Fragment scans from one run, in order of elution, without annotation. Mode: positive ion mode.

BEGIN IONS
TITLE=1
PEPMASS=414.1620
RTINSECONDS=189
104.1058 22
115.0726 18
116.0710 15
120.0892 12
135.0842 16
174.0552 12
184.0756 100
184.1455 13
189.0901 20
202.1701 11
210.0866 14
213.1158 16
396.1778 16
396.2199 17
END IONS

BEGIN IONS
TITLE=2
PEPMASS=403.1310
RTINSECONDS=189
101.0776 27
120.0818 33
129.0980 32
130.0533 39
170.1284 31
189.0875 43
219.9700 41
263.0891 28
271.1216 100
284.1587 30
288.1942 24
307.0730 31
333.0813 80
335.0999 53
END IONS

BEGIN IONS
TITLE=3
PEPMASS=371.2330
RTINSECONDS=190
114.0914 96
115.0927 8
131.0868 8
131.1172 9
157.0859 8
159.1275 8
179.0489 9
210.1561 10
227.1745 100
227.1889 24
239.1443 9
300.1644 7
353.1610 11
353.1945 7
END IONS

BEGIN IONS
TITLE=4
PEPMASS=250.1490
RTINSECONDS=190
91.0533 100
91.0633 27
120.0803 18
121.0893 37
135.1084 31
136.1069 21
148.1156 20
159.1288 19
160.1194 22
168.0654 20
169.0965 27
204.1384 57
232.1680 24
232.1788 25
END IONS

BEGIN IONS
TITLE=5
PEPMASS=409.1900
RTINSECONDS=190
100.0434 84
136.0761 72
137.0671 80
139.0764 69
160.0803 86
177.0895 78
215.1554 68
224.1909 72
233.0660 86
249.1321 76
251.1448 78
253.1147 67
391.1770 100
392.1939 68
END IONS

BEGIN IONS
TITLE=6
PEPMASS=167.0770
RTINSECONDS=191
77.0385 15
84.9601 100
84.9655 35
91.0536 47
105.0735 52
107.0492 8
119.0921 8
127.0542 11
139.0554 11
149.0956 8
152.0651 17
152.0975 12
153.1439 14
167.0745 29
END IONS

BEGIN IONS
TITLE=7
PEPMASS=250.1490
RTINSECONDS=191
91.0535 100
120.0783 16
120.0904 12
121.0948 13
151.0793 9
163.0801 10
168.0695 12
169.0981 13
172.1199 13
176.1098 11
190.1282 15
204.1101 9
204.1611 11
232.1775 19
END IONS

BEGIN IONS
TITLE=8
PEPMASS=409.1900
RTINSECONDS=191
112.1180 100
118.0552 45
140.1077 40
177.1083 43
184.1075 65
192.1180 42
198.0950 43
232.1344 43
234.1667 42
266.1829 56
273.1413 58
285.1237 57
373.1884 41
409.1939 85
END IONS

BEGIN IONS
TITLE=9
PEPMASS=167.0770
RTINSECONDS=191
77.0384 18
77.0421 6
79.0536 13
84.9604 100
85.0631 8
91.0482 7
91.0523 21
91.0583 18
93.0704 15
105.0729 7
121.0707 9
127.0610 9
140.0706 18
141.0758 12
END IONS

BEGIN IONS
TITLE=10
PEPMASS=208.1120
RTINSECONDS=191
84.0562 100
84.9572 7
84.9632 16
92.0517 5
105.0746 3
108.0542 18
108.0634 12
109.0750 47
109.0807 13
126.0678 26
127.0497 4
127.0864 12
148.1167 4
162.1262 9
END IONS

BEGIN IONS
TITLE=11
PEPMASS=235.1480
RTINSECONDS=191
83.0861 11
105.0721 9
106.0683 12
112.1109 19
112.1161 18
124.0760 100
136.0744 12
136.0827 26
146.1015 18
146.1100 7
161.0972 13
162.1314 19
175.1258 9
218.1570 17
END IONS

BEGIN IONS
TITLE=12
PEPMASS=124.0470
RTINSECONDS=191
77.0392 100
78.0410 3
78.0526 5
79.0524 10
79.0577 15
80.0478 5
89.0363 3
96.0896 9
106.0592 7
106.0677 20
109.0647 3
END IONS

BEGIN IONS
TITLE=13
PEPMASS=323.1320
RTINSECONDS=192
96.0572 9
109.0630 8
123.0817 11
135.0770 10
136.1253 8
138.0680 9
148.0734 9
176.0724 18
224.1266 11
242.1137 16
251.1342 12
277.1566 100
278.1546 10
306.1770 10
END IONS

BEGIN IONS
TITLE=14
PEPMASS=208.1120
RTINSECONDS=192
82.0695 4
84.0559 100
84.9601 22
108.0566 22
109.0768 48
119.0726 4
120.0800 6
126.0663 20
126.0765 6
127.0877 19
134.0955 4
150.0907 5
162.1301 13
190.1247 10
END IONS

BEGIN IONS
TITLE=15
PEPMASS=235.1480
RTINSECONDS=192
106.0644 23
108.0824 12
112.1126 25
112.1228 9
118.0725 13
121.0869 26
122.1010 10
124.0757 100
133.1049 13
136.0730 24
136.0822 20
160.1145 18
162.0999 9
162.1266 18
END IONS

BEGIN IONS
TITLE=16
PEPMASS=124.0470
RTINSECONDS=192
77.0392 100
77.0443 38
78.0438 7
79.0539 34
80.0478 4
80.0626 4
106.0669 29
107.0775 4
108.0536 5
END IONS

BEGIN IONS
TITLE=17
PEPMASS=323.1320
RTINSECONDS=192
112.1109 10
134.0595 16
134.0670 14
148.0762 13
149.0682 11
154.0521 17
176.0674 17
181.0881 13
192.0249 11
220.1380 11
242.1099 17
277.1553 100
278.1604 26
305.1848 11
END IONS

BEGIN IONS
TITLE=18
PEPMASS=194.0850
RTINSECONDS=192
91.0592 7
95.0642 14
103.0648 7
107.0860 6
107.0920 6
109.0942 6
112.0397 100
113.0391 9
117.0383 13
132.0822 7
135.0460 23
138.0560 7
140.0602 7
151.0857 13
END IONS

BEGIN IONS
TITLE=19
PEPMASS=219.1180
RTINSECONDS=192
57.0396 10
95.0600 34
95.0669 14
96.0431 10
109.0763 8
122.0599 10
123.0671 26
132.0791 11
137.0721 94
138.0918 100
146.0919 9
160.1089 10
172.1174 6
202.1246 9
END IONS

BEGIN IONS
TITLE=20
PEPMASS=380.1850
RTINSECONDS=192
112.0661 65
148.0810 54
178.0460 71
194.0853 57
209.1297 55
220.1263 51
234.1542 53
237.1694 64
246.1518 57
247.1253 52
266.1776 54
266.1895 100
290.1490 82
362.2241 54
END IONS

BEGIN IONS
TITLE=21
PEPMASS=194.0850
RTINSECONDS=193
83.0900 7
89.0390 8
91.0540 12
95.0611 7
96.0689 9
112.0412 100
117.0320 7
132.0774 12
135.0514 9
137.1129 6
148.1080 5
148.1148 5
152.1065 9
176.0558 7
END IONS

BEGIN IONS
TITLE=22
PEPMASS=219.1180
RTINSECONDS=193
95.0615 67
96.0465 10
109.0748 16
122.0612 8
123.0678 60
131.0836 9
136.1198 9
137.0719 100
138.0532 8
138.0864 28
138.0962 78
146.0914 9
160.1121 18
174.1206 9
END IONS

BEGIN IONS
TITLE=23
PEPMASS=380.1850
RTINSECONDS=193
82.0717 54
84.0451 48
112.1124 100
120.0731 53
125.0701 43
187.0820 50
214.1544 57
232.0991 70
235.1133 48
265.1244 55
266.1871 91
335.2551 41
362.1902 48
363.7144 45
END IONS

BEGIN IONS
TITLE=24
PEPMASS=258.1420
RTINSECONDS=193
101.0694 10
101.0757 8
109.0697 8
114.0954 7
134.0955 10
164.1095 6
166.1250 8
170.0718 10
183.1493 24
188.0819 100
212.1090 9
214.0636 78
215.0624 16
216.0743 8
END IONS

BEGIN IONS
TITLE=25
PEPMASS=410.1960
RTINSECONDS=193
112.1153 61
135.0790 100
135.0888 37
177.0925 40
198.1147 39
252.1443 27
260.1397 50
271.1366 26
284.1559 30
309.0718 24
365.1787 29
379.7081 25
392.2197 33
393.1534 31
END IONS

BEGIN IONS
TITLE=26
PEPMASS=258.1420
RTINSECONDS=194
69.0342 5
101.0744 15
114.0952 6
122.0195 5
136.0798 5
169.0536 6
170.0709 12
170.0806 4
183.1482 6
188.0832 66
213.1218 7
214.0631 100
216.0738 6
241.0781 6
END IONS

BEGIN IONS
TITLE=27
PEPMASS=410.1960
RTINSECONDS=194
112.1132 53
118.0560 41
132.1019 39
175.0907 45
181.0940 58
192.1014 42
217.1120 66
233.1319 60
251.1429 41
308.1899 47
324.1969 100
392.1868 41
392.2145 41
393.2039 40
END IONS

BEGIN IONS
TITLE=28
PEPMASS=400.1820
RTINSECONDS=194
71.0798 3
86.0975 7
104.1076 40
105.1115 4
112.1112 4
124.9985 7
184.0734 100
217.1414 4
382.1907 5
382.2257 3
383.2262 6
END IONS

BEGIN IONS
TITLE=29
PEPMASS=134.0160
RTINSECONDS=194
77.0412 28
89.0441 17
91.0551 29
92.0485 12
105.0615 15
105.0716 16
106.0646 22
106.0747 17
107.0469 12
115.0507 22
116.0485 100
116.0563 26
117.0627 16
119.0564 27
END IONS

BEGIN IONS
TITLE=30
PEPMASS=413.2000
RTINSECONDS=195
102.0677 39
112.1098 51
122.0893 44
134.0697 87
135.0760 53
149.0603 100
149.0673 48
195.0457 51
259.1107 40
289.1688 48
298.1648 52
342.1632 38
378.1268 37
395.2236 49
END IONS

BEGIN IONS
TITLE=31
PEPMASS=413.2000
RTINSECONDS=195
123.0846 37
143.1264 29
144.0804 38
149.0596 70
151.1185 35
195.0476 100
223.0794 28
236.1095 30
237.0420 29
281.1490 31
298.1846 38
395.2029 41
396.2075 35
413.1943 50
END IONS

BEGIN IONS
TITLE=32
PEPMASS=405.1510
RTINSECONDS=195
112.0888 11
123.0990 15
128.0859 12
164.0768 14
173.1039 100
173.1212 13
180.0649 14
205.1153 13
226.0935 12
230.1447 21
248.1607 13
272.0953 12
276.1573 14
343.1703 15
END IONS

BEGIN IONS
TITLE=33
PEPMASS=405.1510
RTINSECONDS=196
86.0981 52
112.0881 71
112.1087 34
112.1136 92
114.0609 32
128.0802 41
173.1077 100
224.0406 35
230.1188 63
262.1929 48
265.1479 33
358.2136 38
387.1805 45
388.2008 34
END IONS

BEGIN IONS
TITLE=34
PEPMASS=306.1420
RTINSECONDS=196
145.0809 38
160.0753 56
178.0920 35
193.1321 50
202.0920 43
206.0771 32
206.0921 38
224.0443 31
224.0908 100
224.1251 47
246.1550 35
260.1639 68
261.1325 32
288.1599 37
END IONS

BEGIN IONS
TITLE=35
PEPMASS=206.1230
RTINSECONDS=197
96.0704 24
106.0653 26
109.0779 51
121.0892 100
122.0971 72
134.0956 57
148.1115 39
150.0532 33
160.1120 34
161.1208 25
162.1388 26
176.1357 29
176.1570 29
188.1448 32
END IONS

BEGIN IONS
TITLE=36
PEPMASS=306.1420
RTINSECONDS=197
118.0615 15
132.0747 15
152.1121 15
161.1070 23
162.1008 33
163.0754 23
164.0673 22
178.0896 27
193.1354 32
204.1036 22
224.0926 100
224.1197 26
249.1169 16
260.1620 31
END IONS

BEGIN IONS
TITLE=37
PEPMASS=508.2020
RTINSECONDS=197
112.1116 71
125.0015 30
135.0701 30
177.0578 35
180.1134 31
221.1731 49
239.1243 100
239.1445 30
288.1553 48
308.1783 29
322.0012 27
365.1006 33
430.2544 48
490.2351 51
END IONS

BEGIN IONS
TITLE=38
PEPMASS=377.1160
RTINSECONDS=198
120.0687 18
120.0804 23
125.0969 16
131.0714 16
147.0810 28
199.1141 15
200.1671 18
277.2036 14
295.1493 29
319.1281 52
319.1463 100
319.1589 29
320.1554 24
321.1634 24
END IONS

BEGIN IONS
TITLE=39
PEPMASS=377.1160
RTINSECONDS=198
132.0882 13
135.0825 16
175.0853 13
216.0329 13
225.0567 12
228.0395 31
275.1114 29
276.1640 12
318.2101 12
319.1360 100
319.1497 31
332.1407 12
336.1925 14
360.2124 12
END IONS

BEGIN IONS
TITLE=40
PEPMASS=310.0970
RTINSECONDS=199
110.0964 91
112.1124 34
121.0655 25
136.1145 21
164.0718 72
178.1211 25
181.0986 100
192.1738 47
210.1138 27
221.1278 54
228.1273 82
251.1253 26
292.1132 44
292.1367 29
END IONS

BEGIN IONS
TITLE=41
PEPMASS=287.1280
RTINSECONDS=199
79.0557 24
85.0657 27
109.0674 38
112.1122 37
114.0560 34
121.0685 26
122.0759 19
123.0843 100
128.0713 20
134.0983 23
140.0862 23
192.1032 20
228.0359 24
242.1502 43
END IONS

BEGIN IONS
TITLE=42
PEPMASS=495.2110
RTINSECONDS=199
101.1212 36
112.0739 37
132.0693 35
154.0694 43
159.0774 43
254.1307 41
277.1260 46
303.1167 42
311.1801 37
319.2146 68
322.1611 49
459.2587 45
478.1977 54
495.2156 100
END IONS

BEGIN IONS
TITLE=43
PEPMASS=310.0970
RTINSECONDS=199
110.0974 100
150.0918 23
163.0858 38
164.0721 22
181.0927 33
192.1732 20
204.9762 28
204.9875 42
228.1239 31
234.1864 26
252.0902 22
292.1127 55
292.1381 31
293.1286 24
END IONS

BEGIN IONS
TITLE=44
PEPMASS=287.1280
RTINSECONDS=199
79.0600 56
109.0667 40
110.0765 37
112.1140 56
113.1187 50
114.0530 44
114.0612 34
123.0779 100
123.0854 57
143.0931 33
162.0943 54
182.0904 35
228.1333 32
270.1410 53
END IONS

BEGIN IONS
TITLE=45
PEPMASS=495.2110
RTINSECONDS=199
102.0567 65
210.1468 62
215.0723 63
232.1459 85
294.1340 60
328.1778 90
348.1609 66
358.1683 74
367.1781 70
367.2009 100
421.1791 76
450.2360 70
477.1425 63
478.2255 76
END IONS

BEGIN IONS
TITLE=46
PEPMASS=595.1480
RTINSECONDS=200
325.0764 35
337.0703 22
355.0856 20
379.0819 41
409.0912 70
421.1026 23
427.0986 55
427.1202 17
439.1006 36
457.1147 100
458.1155 28
481.1158 20
523.1177 15
541.1338 20
END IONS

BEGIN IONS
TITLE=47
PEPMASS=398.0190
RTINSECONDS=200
109.0778 18
112.1132 23
119.0870 18
124.0850 17
151.0837 20
166.0765 20
171.0720 17
171.0794 16
220.1338 17
313.0368 38
357.0206 100
358.0139 20
381.1725 26
381.2011 22
END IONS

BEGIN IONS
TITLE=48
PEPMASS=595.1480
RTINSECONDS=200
325.0759 51
337.0710 28
379.0839 57
391.0832 31
409.0940 100
410.0975 22
427.1001 38
427.1195 27
439.1021 39
457.1111 90
475.1206 21
481.1176 35
523.1223 21
541.1368 51
END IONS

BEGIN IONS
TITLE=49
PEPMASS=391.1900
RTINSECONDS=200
135.0774 85
135.0849 45
141.0759 37
159.0768 41
175.0899 50
255.1620 38
257.1483 43
258.1065 41
258.1815 51
259.1234 41
343.7179 46
373.2261 47
375.1799 48
391.1909 100
END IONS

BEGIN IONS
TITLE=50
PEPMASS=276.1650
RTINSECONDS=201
56.0517 10
85.0415 33
147.0777 43
147.0859 26
148.1176 10
172.1175 17
176.1066 100
176.1135 32
194.0780 18
219.1207 13
242.0130 11
258.1492 13
258.1868 17
259.1899 12
END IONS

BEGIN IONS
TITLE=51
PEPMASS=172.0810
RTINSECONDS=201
91.0549 12
115.0541 24
116.0548 13
128.0704 8
129.0704 9
130.0771 8
141.0715 8
142.0687 11
156.0816 50
157.0907 100
158.0888 8
158.0976 7
170.0983 13
172.0823 7
END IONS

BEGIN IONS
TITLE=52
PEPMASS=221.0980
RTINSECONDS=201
83.0881 15
95.0630 21
106.0621 14
107.0718 16
121.0409 100
121.0924 19
123.0550 14
123.0962 14
135.0832 16
139.0512 65
140.0803 14
162.1275 20
176.1455 23
204.1407 20
END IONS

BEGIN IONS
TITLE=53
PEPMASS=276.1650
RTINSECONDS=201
83.0891 35
85.0417 50
121.0933 33
127.0553 26
132.0811 30
134.0989 25
147.0823 100
148.0818 30
156.0931 24
160.1211 25
176.1114 89
188.1434 30
194.0791 30
258.1862 40
END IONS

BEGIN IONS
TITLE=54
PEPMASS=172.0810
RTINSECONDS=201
77.0365 8
89.9406 7
91.0573 14
115.0556 31
116.0654 11
127.0531 7
128.0598 8
131.0708 6
144.0884 6
156.0814 20
157.0891 100
158.0930 6
158.1033 6
170.0997 15
END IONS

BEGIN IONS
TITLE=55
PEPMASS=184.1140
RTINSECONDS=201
55.0562 12
60.0462 13
60.0545 43
60.0607 30
83.0875 32
84.9602 23
85.0399 17
102.0701 24
116.0568 11
124.0802 11
128.0634 12
141.0764 11
142.1351 100
170.0826 13
END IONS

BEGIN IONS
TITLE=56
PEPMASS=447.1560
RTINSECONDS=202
86.0953 100
119.0565 75
159.0760 60
179.0533 54
190.1096 67
201.1147 53
201.1305 79
202.1613 74
207.1010 84
229.1249 64
232.0541 69
326.1374 69
387.2031 55
443.4005 58
END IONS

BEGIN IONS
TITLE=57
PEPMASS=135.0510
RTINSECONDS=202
77.0382 66
79.0537 14
91.0536 57
91.0596 21
91.0661 13
106.0626 10
106.0762 6
107.0509 100
107.0774 7
108.0552 12
115.0548 43
120.0462 13
120.0613 13
133.0754 8
END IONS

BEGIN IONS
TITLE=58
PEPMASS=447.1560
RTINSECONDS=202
132.0745 43
173.1401 39
187.0839 43
201.1274 100
202.0941 48
215.0674 38
215.0894 44
231.1053 36
250.1558 53
271.1457 49
286.1600 49
300.1437 37
316.1652 34
371.1873 45
END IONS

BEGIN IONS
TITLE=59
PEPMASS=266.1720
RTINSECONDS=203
96.0799 11
97.0648 18
110.0989 100
121.0767 17
123.0939 19
149.0704 35
152.1438 45
184.1319 13
188.1463 12
190.1288 12
192.1722 36
192.1819 20
208.1721 16
266.1750 37
END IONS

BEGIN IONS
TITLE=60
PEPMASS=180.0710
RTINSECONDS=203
91.0511 11
95.0526 19
107.0497 100
107.0861 14
108.0530 11
108.0838 15
122.0950 14
135.0792 44
135.0944 19
136.0840 15
136.0998 29
137.0844 33
146.0622 11
163.0877 18
END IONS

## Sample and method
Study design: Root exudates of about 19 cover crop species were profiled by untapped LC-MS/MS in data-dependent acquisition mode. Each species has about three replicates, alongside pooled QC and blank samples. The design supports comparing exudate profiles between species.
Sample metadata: run type: blank
Data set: CoverCrop RootExudates LCMS/MS DDA
Repository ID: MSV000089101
